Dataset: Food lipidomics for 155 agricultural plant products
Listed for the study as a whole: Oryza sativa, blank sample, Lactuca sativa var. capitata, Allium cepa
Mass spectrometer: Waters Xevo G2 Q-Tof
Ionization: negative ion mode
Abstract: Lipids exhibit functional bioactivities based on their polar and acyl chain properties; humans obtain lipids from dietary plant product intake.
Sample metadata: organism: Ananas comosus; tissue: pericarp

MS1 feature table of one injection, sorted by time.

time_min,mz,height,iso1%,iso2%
5.67,1000.694,2.0e2,-,-
5.67,743.632,7.5e2,-,-
5.67,513.429,5.7e2,-,-
5.67,299.201,4.1e2,-,-
5.67,952.670,3.2e2,-,-
5.67,903.662,2.3e2,-,-
5.68,876.653,7.4e2,-,-
5.68,133.010,6.2e2,-,-
5.68,810.616,5.6e2,-,-
5.68,109.044,5.3e2,-,-
5.68,743.615,4.8e2,-,-
5.68,843.598,2.7e2,-,-
5.68,759.645,7.7e2,-,-
5.68,191.021,6.5e2,-,-
5.68,936.652,6.0e2,60,-
5.68,142.888,3.3e2,-,-
5.68,173.009,3.3e2,-,-
5.68,830.585,3.1e2,-,-
5.68,693.454,2.8e2,-,-
5.69,674.486,7.4e2,-,-
5.69,840.604,4.7e2,-,-
5.69,1000.660,2.6e2,-,-
5.69,115.003,4.1e2,-,-
5.69,898.643,3.7e2,-,-
5.69,879.657,3.6e2,-,-
5.70,977.742,7.5e2,-,-
5.70,751.620,6.3e2,-,-
5.70,859.691,4.4e2,-,-
5.70,1027.753,3.2e2,-,-
5.70,726.619,6.8e2,-,-
5.70,921.702,6.4e2,-,-
5.70,1018.680,5.8e2,-,-
5.70,797.680,3.9e2,-,-
5.70,1053.725,6.8e2,-,-
5.70,838.679,5.6e2,-,-
5.71,894.685,7.9e2,68,-
5.71,858.717,3.0e2,-,-
5.71,727.630,5.1e2,-,-
5.71,138.016,2.8e2,-,-
5.71,111.005,2.2e2,-,-
